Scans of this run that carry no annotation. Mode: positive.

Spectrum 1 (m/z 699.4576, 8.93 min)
abundant: 699.4579 | low abundance: 175.1288	505.3258	389.2411	621.4044	313.1846	233.1692	447.2811	679.4311	371.2288	117.0867	680.4641	697.7421	331.2048	255.1506	115.0728	157.1176	133.0852	186.1037	492.2846	644.7313	549.8240

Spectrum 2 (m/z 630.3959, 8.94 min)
abundant: 630.3959 | less abundant: 331.0956	628.3781	628.8807	331.1925	628.0273	476.2731	437.2260	133.0819	447.2759	139.0732	313.1872	389.2338	627.3739	124.0772 | low abundance: 418.7330	407.2198	410.2548	175.1330	371.2145	390.2453	410.7630	389.2130	403.2437	612.3440	495.2596	393.1956	627.6989	433.2157	505.2827	487.3036	605.3691	115.0742	353.1894

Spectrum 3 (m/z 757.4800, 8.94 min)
abundant: 757.4795 | low abundance: 728.9819	117.0882	728.4775	389.2052	708.4353	563.3612	737.4742	331.2063	738.4474	419.2428	738.1199	108.0830	447.2763	697.4510	697.7830	721.4645	175.1324	621.4105	389.2392	255.1478	452.3141	177.1593	621.3523	723.4148	429.2391	505.2822	233.1677	84.8642	563.3221	690.4825	729.4770	331.1671	676.7351

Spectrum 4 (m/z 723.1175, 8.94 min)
abundant: 723.1179	721.4675 | less abundant: 720.9561	720.4576	175.1325	668.1099 | low abundance: 639.3719	505.3128	663.7552	233.1666	89.0553	101.0919	664.0882	720.4138	651.3939	117.0881	625.3752	663.4133	697.4233	404.7245	545.3413	313.1873	349.1697	513.8007	433.2495	115.0727	579.3403	668.7646	484.7799	674.7438	166.0924	424.8120	509.2850

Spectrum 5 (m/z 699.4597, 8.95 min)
abundant: 699.4598 | low abundance: 133.0851	371.2281	117.0847	389.2423	421.2294	621.4059	175.1279	331.1936	411.2428	89.0576	697.4203	377.2061	505.3184	314.2052	177.1051	404.2365	475.2853	319.1650	512.3110	567.3293	679.1027	425.7440	498.2865	697.9125	469.2808	679.4384	447.2802	677.4171	144.0714	334.1861	454.2793	491.2855	173.0745	313.1878	461.2729

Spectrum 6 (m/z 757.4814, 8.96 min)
abundant: 757.4807 | low abundance: 728.4778	175.1281	728.9847	447.2781	117.0883	157.1175	563.3535	389.2393	186.1191	419.2495	117.0503	448.2860	390.1987	755.4484	738.4634	331.1610	607.3862	115.0759	389.2000	593.3887	505.3227	331.2052	721.2204	108.0813	731.5079	709.4464	621.4006	735.4449	621.3815	622.4167	737.4918	738.1536	367.2090	620.3804	144.0857

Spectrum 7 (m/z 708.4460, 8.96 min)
abundant: 708.4451 | less abundant: 706.4524	670.4408	133.0839	115.0741	671.4447	396.2352	670.9444	177.1102	108.0813	349.1788	491.3097	151.0644	648.7563 | low abundance: 331.2007	643.3962	393.2110	505.2934	507.3164	585.3560	144.0724	375.2177	705.4202	80.0541	403.2218	173.0985	697.4201	447.2395	253.1330	670.6539	87.0420	177.1546	99.0805	313.1962

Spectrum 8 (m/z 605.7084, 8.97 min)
abundant: 605.7035	447.2809	117.0902	505.3062	175.1283	431.2597	133.0802	197.1116	309.1165	173.0943	221.1338	350.1850 | less abundant: 349.1795	363.1981	329.1813	489.3926	389.2360	371.2293	571.3464	563.3617	300.1630	603.3922	87.0614	592.8795	333.1774	102.0624	313.1927	255.1486	206.8944	375.2193	126.9439	578.8524	600.8771	345.1754	379.2370	401.2499

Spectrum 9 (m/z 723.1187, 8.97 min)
abundant: 723.1172 | less abundant: 721.4736	720.9643	593.3478	117.0880	623.3837	664.4315	441.2354	721.0837	721.3626	389.2455	133.0900	621.3932	620.3636	573.1462	175.1305	651.4226	609.3566	496.9549	476.7701	99.0761	181.0440	637.4001	195.0841	490.3166	568.3732	164.0828	166.0853	173.0749	468.2831	571.3677	447.7778	497.2905	144.0748

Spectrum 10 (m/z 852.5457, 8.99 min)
abundant: 852.5455 | low abundance: 233.1715	389.2454	99.0783	108.0801	811.4868	186.1231	371.2308	175.1313	166.1273	849.5067	117.0884	447.2911	823.5430	405.1998	157.1198	177.1186	115.0717	521.2773	579.3236	487.3191	375.2239	563.3719	753.4680	850.4189	667.4033	255.1543	579.3636	185.9895	505.3266	849.1974	816.5253	329.1609	843.4361	790.1570	313.1906

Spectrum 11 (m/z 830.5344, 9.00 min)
abundant: 830.5322 | low abundance: 186.1223	447.2824	157.1180	801.5405	767.4584	389.2424	709.4714	651.3862	361.1770	175.1288	176.1279	117.0910	115.0887	593.3376	477.2622	115.0715	619.3925	802.0365	419.2153	825.4926	709.4180	768.4755	607.3921	652.3812	419.7383	205.1030	104.0367	137.1005	802.9265	158.1242	651.4357	770.8641	233.1742	737.4802	447.3558

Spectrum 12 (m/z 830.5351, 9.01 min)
abundant: 830.5349 | low abundance: 175.1324	447.2820	108.0840	505.3224	786.5010	157.1181	535.3135	651.3760	389.2456	103.0366	563.3643	477.2574	233.1716	419.2207	206.1353	147.0646	361.1745	786.8310	825.5018	331.1987	244.1590	389.2088	802.0441	197.1108	205.1018	373.2291	313.1903	640.3983	610.3783	783.4622	811.5107	709.4260	99.0831	215.1315	231.1560

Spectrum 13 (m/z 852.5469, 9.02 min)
abundant: 852.5482 | less abundant: 175.1325 | low abundance: 373.2297	447.2884	108.0831	389.2444	99.0750	186.1245	117.0893	347.1617	133.0829	115.0713	695.4165	157.1213	215.1493	255.1585	371.2346	811.5065	204.1546	496.3322	851.0301	635.3740	753.4350	823.5562	521.2794	679.4352	165.1121	547.3723	637.3552	810.0251	165.0814	419.2574	561.3228	825.0477	216.1301

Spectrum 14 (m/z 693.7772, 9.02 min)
abundant: 693.7769 | less abundant: 634.0800	331.2063	489.3003	115.0731 | low abundance: 393.2052	691.7526	634.4121	99.0779	549.3414	144.0771	571.8481	389.2373	634.7547	352.2029	461.2874	368.1643	390.2126	447.2800	681.4346	691.0900	137.0683	157.1200	448.2601	618.9194	521.3109	101.0776	133.0816	665.4268

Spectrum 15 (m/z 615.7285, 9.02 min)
abundant: 615.7274 | less abundant: 447.2756	613.0456	402.2337	117.0920	395.2245	337.2295	477.2619	389.2440	424.2602	144.0774	233.1800	389.7258	505.3370	347.1703	581.3442	101.0922	613.3533	532.3218	159.0760	380.2357	349.1850	475.7245	418.2502	613.7108	330.2442 | low abundance: 108.0856	338.2388	329.2390

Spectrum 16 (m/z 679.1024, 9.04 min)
abundant: 679.1003 | low abundance: 411.2458	490.2856	133.0839	373.2264	188.1034	404.2135	461.2876	151.0820	117.0883	465.2601	447.2890	649.4105	676.4984	676.0720	405.2442	481.2599	173.0734	595.3466	89.0556	476.2925	166.0901	175.1282	375.2338	364.2030	377.2147	594.3790	411.2058

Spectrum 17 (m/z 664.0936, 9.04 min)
abundant: 664.0907 | less abundant: 177.1116	117.0895	662.0681	103.0396	393.1999 | low abundance: 403.2463	527.3026	585.3536	639.4057	505.3220	305.1486	461.7840	233.1699	447.2869	662.4058	537.3140	498.2822	661.4123	382.0910	175.1295	363.1927	331.1953	465.2936	440.2529	347.1969	416.0778	462.2741	640.3821	389.2409	447.7859	556.3425

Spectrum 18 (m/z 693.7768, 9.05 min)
abundant: 693.7766 | less abundant: 396.2318 | low abundance: 144.0723	133.0842	411.2360	650.0745	691.4954	535.3176	447.2844	433.2625	89.0583	520.8014	283.1700	419.2322	317.1879	475.2691	622.3976	233.1727	593.3671	569.3203	175.1308	397.2257	674.4300	176.1310	117.0868	651.4046	313.1969	221.1341	505.3287	611.3312	403.2336	641.3749

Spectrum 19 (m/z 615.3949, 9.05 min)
abundant: 615.3878 | less abundant: 329.2373	103.0365	388.7159	466.7999	502.2958	115.0719	303.1317	523.3087	377.1874	313.1926	567.3265	463.2504	581.3487	328.1764	439.7414	405.2034	417.2457	180.0866	453.7750	133.0882	271.1079	408.7545	417.7704	459.7642	505.3220	379.2171	174.0975	613.2686	373.2280	439.2663	158.0671	489.3002

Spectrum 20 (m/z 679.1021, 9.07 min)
abundant: 679.0990 | less abundant: 447.2846	233.1683	175.1292	133.0814	658.7593	505.3229	677.0709	676.7546 | low abundance: 389.2444	676.0738	611.3562	144.0764	450.2462	621.4073	607.3795	677.4379	549.8681	117.0885	331.2071	676.1677	481.2631	549.8262	503.3097	403.2392	437.2347	390.2424	603.9322	418.2625	373.2230	513.8071	676.4178	477.2933	571.3445

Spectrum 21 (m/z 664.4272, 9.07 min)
abundant: 664.4258 | less abundant: 99.0786	557.3205	133.0823 | low abundance: 177.1109	389.2473	117.0895	331.1908	661.7369	521.3329	469.2559	382.2234	662.4404	609.3871	447.2823	597.3239	651.4097	603.4145	505.3263	662.1180	433.2667	495.2714	255.1531	381.2291	609.9218	622.4110	151.0872	661.8329

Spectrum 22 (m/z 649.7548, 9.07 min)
abundant: 649.7491 | less abundant: 117.0900	647.0646	157.1230	647.4045	389.2433	103.0352	419.2225	565.3447	646.7247	108.0840	477.2950	535.3298	147.0621	421.2351	449.2610	447.2811	620.3722	345.1931 | low abundance: 115.0743	283.1736	623.3866	407.1831	233.1673	512.3093	437.2504	418.2234	166.0842	647.7222	505.3199	431.2518	388.2438

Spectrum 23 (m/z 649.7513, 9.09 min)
abundant: 649.7499 | less abundant: 133.0852	647.0537	389.2453	177.1151 | low abundance: 447.2753	647.4034	505.3135	372.2462	157.1218	99.0811	131.0655	89.0585	87.0425	647.7194	446.2793	453.7954	563.3740	637.3957	624.7236	623.3773	437.2270	491.3114	389.2155	565.3197	429.2698

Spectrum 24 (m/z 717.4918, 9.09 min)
abundant: 389.2452	505.3232	117.0884	447.2862	331.2021	175.1315	621.4119	563.3669	506.3280 | less abundant: 186.1236	679.4477	233.1693	448.2881	371.2314	390.2490	188.1023	313.1956	314.2072	197.1163	215.1382	446.2751	619.4016	429.2668	87.0424	99.0797	562.3510	418.2378	622.4166	433.2457	381.2091	664.0897	698.4518	215.1611	425.2369	711.4241	693.7696

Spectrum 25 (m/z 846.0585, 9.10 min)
abundant: 846.0593 | less abundant: 844.5276 | low abundance: 391.2300	621.4098	447.2890	115.0706	133.0850	233.1742	743.1464	526.3140	157.1175	842.5648	841.8841	158.0886	374.2240	505.3275	579.3444	637.3928	594.4136	838.2554	264.1742	461.2734	800.4830	839.5717	843.4897	843.5800	388.2316	647.3486	771.9912	779.3215

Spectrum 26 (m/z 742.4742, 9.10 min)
abundant: 742.4729 | less abundant: 133.0821 | low abundance: 117.0883	433.2690	157.1219	665.4291	740.1082	389.2473	505.3190	454.2650	463.2868	475.2862	261.1425	682.7757	144.0745	210.1130	447.2796	166.0930	611.3654	477.2743	256.1551	363.1925	738.8032	99.0760	484.2898	490.2897	421.2404	418.2410	115.0722	407.2179	175.1263	697.4145	710.4620	677.4178	353.1977	739.4344

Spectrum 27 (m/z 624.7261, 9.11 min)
abundant: 622.0190	624.7249 | less abundant: 623.0231	539.9996	558.0010	447.2818	477.9794	313.1906	117.0890	475.9837 | low abundance: 577.3478	455.9801	605.7219	175.1271	184.8891	540.9980	97.0630	447.2470	391.2233	621.3970	131.0746	563.3468	89.0557	360.1998	99.0789	505.3125	395.9649	415.9680	289.9354	331.9508	359.2229	432.2555	389.2416	622.4041	606.3865	490.2778

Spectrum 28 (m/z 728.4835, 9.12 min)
abundant: 728.4832 | low abundance: 389.2410	505.3234	447.2817	186.1203	117.0890	679.4445	621.4055	133.0839	563.3682	233.1691	425.2458	331.2007	87.0420	503.2990	115.0736	144.0763	166.0893	175.1300	726.7697	371.2403	623.3932	363.1962	89.0565	313.1918	159.1349	708.4297	707.7923	726.0884

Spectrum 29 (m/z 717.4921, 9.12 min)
abundant: 447.2841	505.3235	389.2434	563.3649	175.1306	117.0882 | less abundant: 621.4086	390.2472	679.4431	448.2886	186.1202	87.0426	331.2052	506.3332	622.4095	233.1705	714.1266	564.3701	255.1493	429.2780	313.1938	677.4310	503.3074	133.0837	623.4062	561.3510	619.3905	713.7950	693.4427	166.0878	435.2743	603.3906	661.4624	115.0726	680.4469	173.0947

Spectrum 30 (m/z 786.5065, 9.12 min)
abundant: 786.5063 | less abundant: 742.1335 | low abundance: 743.1345	758.0023	742.4717	757.5011	157.1187	389.2400	742.8143	726.8042	186.1223	727.4838	727.4453	389.2126	117.0899	303.1841	377.1760	506.2979	180.0834	115.0702	621.3951	447.2485	528.7921	750.4910	331.2083	401.7222	622.3818	291.2130	505.3289	564.3679	779.0083	313.2022

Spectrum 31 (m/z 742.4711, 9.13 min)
abundant: 742.4697 | less abundant: 117.0867 | low abundance: 447.2913	571.3520	509.2804	491.7931	738.3780	683.1091	491.2882	390.2505	535.3333	433.2675	683.4493	449.2792	727.4099	723.4746	219.1177	591.3531	89.0577	740.8098	506.3300	523.3207	394.2156	533.3156	178.1147	612.3867	615.3616	739.5005	490.3055	92.0831

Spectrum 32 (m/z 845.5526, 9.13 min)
abundant: 845.5540 | less abundant: 820.5098	117.0889	842.2353	841.8922 | low abundance: 233.1678	505.3214	175.1314	815.5538	767.4810	87.0423	679.4402	721.4656	117.0535	681.4225	367.2645	137.1051	489.8221	841.5497	188.1046	842.9419	99.0835	191.1282	758.0128	226.9252	395.2578	826.4846	185.1120	290.8578	723.4353	195.1519	739.4653	673.4252	679.0910	189.1093	842.8599

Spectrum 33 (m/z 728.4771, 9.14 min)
abundant: 728.4771 | low abundance: 389.2389	726.7714	117.0881	563.3712	447.2804	621.4003	175.1292	505.3213	177.1070	680.4422	725.4496	668.4303	393.1953	455.2652	684.4029	455.7595	233.1679	166.0863	683.4159	542.8224	432.2579	668.7573	679.4350	367.2143	509.2824	707.7709	725.7806

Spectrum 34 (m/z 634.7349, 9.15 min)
abundant: 634.7328 | less abundant: 632.3798	505.3126	117.0885	632.1376	631.8820	157.1196 | low abundance: 389.2380	567.3204	632.0564	632.7232	393.1998	632.6355	632.2262	331.2023	418.7458	108.0852	632.4236	632.8949	563.3645	447.2797	103.0320	410.2635	133.0846	496.3248	613.7749

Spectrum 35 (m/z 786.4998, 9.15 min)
abundant: 786.4996 | low abundance: 233.1694	757.4960	742.4630	742.7966	447.2791	758.0079	759.0170	389.2403	727.4561	505.3181	331.1989	742.1193	159.1294	767.5000	728.1071	758.5140	709.4684	727.7924	117.0864	175.1278	737.4749	593.3725	447.2485	651.4127	743.1215	197.1104	448.2593	690.4521	783.1754	752.9418	783.8431	79.0804	563.3198

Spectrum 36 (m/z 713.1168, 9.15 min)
abundant: 713.1141 | low abundance: 133.0831	175.1277	117.0884	349.1727	711.4098	115.0707	389.2112	653.4272	87.0409	432.2557	637.3928	447.2777	315.1705	505.3164	144.0761	507.3109	177.1091	391.2290	490.3003	654.0848	658.7397	534.3177	639.3783	526.3250	157.1163	363.1935	437.2224	710.4404	509.2786	505.7895	215.1477	563.3601

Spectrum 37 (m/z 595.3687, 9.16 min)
abundant: 595.3693 | less abundant: 447.2748	417.2368	157.1189	445.2615	388.2376	115.0700	563.3615	293.8603 | low abundance: 233.1684	331.2003	533.3185	593.3412	437.2181	313.1905	576.0401	103.0366	315.1918	361.2051	592.6560	446.7690	575.6226	576.6866	579.3369	344.9586	432.2679	395.7450	477.2830	289.1149	395.2153

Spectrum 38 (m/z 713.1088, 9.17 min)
abundant: 713.1083 | low abundance: 711.4124	133.0816	404.2242	117.0876	393.1933	710.7452	679.4244	377.2068	432.2559	710.4220	653.4152	349.1689	255.1478	447.2736	654.0900	666.7460	667.3931	157.0992	658.0894	711.1003	387.2224	549.3144	561.3472	654.7668	177.1064	623.3756	367.7173	707.7833	305.1529	438.2774

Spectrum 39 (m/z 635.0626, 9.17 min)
abundant: 635.0634 | less abundant: 505.3153 | low abundance: 117.0869	632.3817	429.2667	632.3929	476.2878	103.0368	632.1382	447.2728	389.2314	417.2280	195.1023	133.0822	632.6362	592.8588	586.3885	395.2325	567.2985	371.2283	410.2414	622.3872	342.2086	233.1653	313.1888	351.2023	360.6991	405.1957	632.0360	492.3025	625.3531	563.3519

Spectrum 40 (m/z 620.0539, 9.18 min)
abundant: 620.0536 | less abundant: 539.9872	581.3271	557.9969	477.9753	117.0854	389.2363	505.3150	475.9800 | low abundance: 175.1296	313.1870	564.3676	419.2130	108.0820	457.9720	331.9445	186.1171	600.0297	349.1742	455.9738	395.2073	407.2096	157.1156	617.6962	618.0513	617.3713	115.0682

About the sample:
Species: Mus musculus
Instrument: maXis
Sample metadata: material: feces; method: C18 reverse phase, positive ESI LC-MS/MS; time: day after treatment: d10; treatment: 2FL in drinking water; treatment stage: Post-treatment
